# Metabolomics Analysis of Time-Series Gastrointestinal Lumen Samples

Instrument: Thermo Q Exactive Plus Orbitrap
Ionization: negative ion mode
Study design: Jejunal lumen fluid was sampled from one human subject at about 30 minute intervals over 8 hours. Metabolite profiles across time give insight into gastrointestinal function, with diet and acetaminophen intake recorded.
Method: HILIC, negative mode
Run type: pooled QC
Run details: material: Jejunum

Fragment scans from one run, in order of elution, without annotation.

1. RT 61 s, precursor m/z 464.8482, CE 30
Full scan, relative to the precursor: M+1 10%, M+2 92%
m/z	197.9128	342.1267	253.8638	260.3928	144.6211
height	100.00	27.61	23.96	23.84	23.79

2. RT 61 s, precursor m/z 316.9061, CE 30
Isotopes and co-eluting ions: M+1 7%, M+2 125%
m/z	237.0753	114.5547	69.3799	70.2221	248.3274	137.5280	65.1282
height	100.00	61.62	57.81	57.71	56.01	53.12	52.69

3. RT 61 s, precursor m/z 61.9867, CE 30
m/z	61.9867
height	100.00

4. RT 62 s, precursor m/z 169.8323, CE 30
m/z	134.8636	132.8661	169.8324
height	100.00	31.91	31.54

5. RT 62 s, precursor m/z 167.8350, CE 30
m/z	132.8661	167.8351
height	100.00	21.44

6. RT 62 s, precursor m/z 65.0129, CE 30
m/z	65.0129	52.7944
height	100.00	1.18

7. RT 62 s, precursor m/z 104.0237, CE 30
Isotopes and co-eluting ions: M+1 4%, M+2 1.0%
m/z	55.3691	59.4805
height	100.00	81.10

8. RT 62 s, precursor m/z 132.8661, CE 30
m/z	132.8661	72.9127	112.3912	56.0613	83.2158	50.8659	53.6796
height	100.00	1.40	1.24	1.22	1.21	1.11	1.08

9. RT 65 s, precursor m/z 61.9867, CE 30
m/z	61.9867
height	100.00

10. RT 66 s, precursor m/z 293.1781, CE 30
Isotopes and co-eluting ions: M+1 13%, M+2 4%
m/z	293.1778	96.9584
height	100.00	31.71

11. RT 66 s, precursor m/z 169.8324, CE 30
m/z	134.8636	132.8661	169.8321
height	100.00	31.59	27.71

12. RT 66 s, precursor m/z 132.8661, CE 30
m/z	132.8661	68.1519	53.4258	122.2900	55.0301
height	100.00	1.90	1.62	1.60	1.57

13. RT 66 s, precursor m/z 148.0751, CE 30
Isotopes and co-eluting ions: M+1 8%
m/z	148.0750	120.0801	120.7991	75.8002	51.1774	57.7890
height	100.00	18.65	1.97	1.42	1.41	1.40

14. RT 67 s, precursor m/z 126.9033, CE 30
m/z	126.9032	126.8806	126.9324
height	100.00	1.31	0.65

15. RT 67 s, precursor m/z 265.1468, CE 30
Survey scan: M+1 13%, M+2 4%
m/z	265.1466	96.9584
height	100.00	38.40

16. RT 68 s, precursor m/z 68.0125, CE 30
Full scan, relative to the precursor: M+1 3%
m/z	68.0125	50.0020
height	100.00	80.52

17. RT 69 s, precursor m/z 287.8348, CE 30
m/z	229.8596	57.9741	165.9149
height	100.00	9.50	4.34

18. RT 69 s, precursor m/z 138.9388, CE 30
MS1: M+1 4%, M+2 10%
m/z	57.9740	85.6035	83.1044	88.3682	59.3479	99.2991	117.3415	61.4688	83.2559
height	100.00	5.74	5.58	5.28	5.22	4.77	4.72	4.60	4.58

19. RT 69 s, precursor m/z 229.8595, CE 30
m/z	229.8596	57.9741	165.9153
height	100.00	93.99	28.59

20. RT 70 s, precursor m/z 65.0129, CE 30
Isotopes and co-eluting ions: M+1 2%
m/z	65.0129	59.8890
height	100.00	0.83

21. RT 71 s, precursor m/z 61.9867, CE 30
m/z	61.9867
height	100.00

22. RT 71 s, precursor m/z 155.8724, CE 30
m/z	57.9741	155.8746
height	100.00	91.21

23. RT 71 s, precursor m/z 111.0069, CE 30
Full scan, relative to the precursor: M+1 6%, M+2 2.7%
m/z	83.0122	83.5825	79.5039	68.6185	54.6776	62.8906	87.4443	61.9792
height	100.00	21.70	20.81	19.12	18.10	17.90	17.81	17.70

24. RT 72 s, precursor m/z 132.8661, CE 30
m/z	132.8661	121.9855	83.8784	97.0740	102.9307
height	100.00	1.72	1.63	1.56	1.55

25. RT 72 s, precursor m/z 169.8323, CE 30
m/z	134.8637	132.8660	169.8324
height	100.00	34.94	25.37

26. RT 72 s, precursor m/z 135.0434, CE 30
m/z	135.0433	93.8793
height	100.00	2.06

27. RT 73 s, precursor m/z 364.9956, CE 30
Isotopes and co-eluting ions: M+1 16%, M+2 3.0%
m/z	285.0392	364.9945
height	100.00	7.67

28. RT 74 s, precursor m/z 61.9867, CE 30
m/z	61.9867
height	100.00

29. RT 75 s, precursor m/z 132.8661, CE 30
m/z	132.8661	112.9222	75.9235
height	100.00	1.92	1.36

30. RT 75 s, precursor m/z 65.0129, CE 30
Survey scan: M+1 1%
m/z	65.0129	64.0050	64.9444
height	100.00	1.58	1.17

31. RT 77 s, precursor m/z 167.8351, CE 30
m/z	132.8660	167.8350
height	100.00	20.51

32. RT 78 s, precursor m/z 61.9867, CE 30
m/z	61.9867
height	100.00

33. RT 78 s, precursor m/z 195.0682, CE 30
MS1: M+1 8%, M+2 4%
m/z	96.9584	195.0681	160.8406
height	100.00	89.21	6.76

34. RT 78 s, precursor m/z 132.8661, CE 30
m/z	132.8661	95.3095	107.3553	51.2646	54.0942	59.7924	63.4877	59.2566
height	100.00	7.98	7.83	7.78	7.65	7.45	6.92	6.77

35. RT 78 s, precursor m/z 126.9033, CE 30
m/z	126.9032	126.9254	126.8752	126.8801
height	100.00	1.16	1.01	0.61

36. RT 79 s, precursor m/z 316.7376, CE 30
m/z	316.7375	126.9032	79.1822
height	100.00	6.27	1.24

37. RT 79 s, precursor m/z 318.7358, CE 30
m/z	318.7358	126.9035
height	100.00	6.94

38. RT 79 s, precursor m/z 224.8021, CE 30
m/z	97.9296	198.9868	155.8036	201.0148
height	100.00	48.05	12.79	11.58

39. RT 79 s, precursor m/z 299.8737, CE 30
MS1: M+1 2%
m/z	126.9032	254.8160
height	100.00	5.73

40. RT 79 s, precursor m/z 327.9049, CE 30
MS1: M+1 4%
m/z	126.9032
height	100.00

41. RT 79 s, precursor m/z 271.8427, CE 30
m/z	126.9032	271.8428	254.8160
height	100.00	9.94	9.71

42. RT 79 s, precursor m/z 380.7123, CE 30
m/z	126.9032	380.7123	301.0339
height	100.00	19.35	4.58

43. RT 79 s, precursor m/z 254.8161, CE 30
m/z	126.9032	254.8160
height	100.00	13.70

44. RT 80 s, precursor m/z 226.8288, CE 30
m/z	226.8289	99.9241
height	100.00	36.40

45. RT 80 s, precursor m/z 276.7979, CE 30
m/z	276.7979	126.9033
height	100.00	79.25

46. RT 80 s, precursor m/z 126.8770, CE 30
m/z	126.9032	126.8811	126.9312	126.9263
height	100.00	1.11	0.97	0.63

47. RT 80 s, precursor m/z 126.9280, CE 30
m/z	126.9032	126.9258	126.8740
height	100.00	1.53	0.88

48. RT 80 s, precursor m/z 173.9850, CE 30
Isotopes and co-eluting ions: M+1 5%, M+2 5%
m/z	94.0281	173.9850
height	100.00	58.84

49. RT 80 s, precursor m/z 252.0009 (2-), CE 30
m/z	79.9557	212.0220	252.0008	216.9795	124.0148	123.0071	212.5238	137.0227	202.9642	80.9633
height	100.00	74.76	70.75	34.18	24.15	12.43	10.93	10.30	9.84	9.12

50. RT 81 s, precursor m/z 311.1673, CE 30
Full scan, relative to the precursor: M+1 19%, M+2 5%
m/z	311.1671	183.0104
height	100.00	5.90

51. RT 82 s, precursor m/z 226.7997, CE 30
m/z	183.0647	226.8000	113.0227	109.0643	97.0276	126.9030	153.0539	165.0536	111.0434	139.0749	121.0638
height	100.00	84.38	55.39	20.29	14.28	14.07	12.21	11.43	8.50	7.35	4.61

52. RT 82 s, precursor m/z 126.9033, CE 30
m/z	126.9033	127.0384	126.9307
height	100.00	1.88	0.55

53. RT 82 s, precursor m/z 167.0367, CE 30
m/z	167.0362	96.9583	132.8661	125.0422	64.0517
height	100.00	66.75	49.93	6.08	3.85

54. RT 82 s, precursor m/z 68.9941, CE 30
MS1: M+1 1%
m/z	68.9941
height	100.00

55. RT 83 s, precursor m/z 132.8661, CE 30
m/z	132.8661	75.8539	98.2623
height	100.00	1.89	1.81

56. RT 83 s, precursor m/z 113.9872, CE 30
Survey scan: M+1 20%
m/z	69.9975	68.9941	107.3159	56.3325	76.3540	62.9722	101.3514	58.6472
height	100.00	87.55	7.15	6.70	6.60	6.58	6.49	6.34

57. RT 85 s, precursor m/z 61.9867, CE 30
m/z	61.9867
height	100.00

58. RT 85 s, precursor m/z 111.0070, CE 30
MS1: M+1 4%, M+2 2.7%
m/z	83.0120	55.0175	111.0075	103.0741
height	100.00	16.25	10.14	7.67

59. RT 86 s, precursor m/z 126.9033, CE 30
m/z	126.9033	83.0488	65.0380	84.9225	82.9867
height	100.00	1.18	0.95	0.65	0.63

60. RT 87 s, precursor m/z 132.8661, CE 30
m/z	132.8661	107.2034	85.6094	107.8593	95.7490	92.7558	52.6623
height	100.00	1.49	1.48	1.39	1.37	1.28	1.23
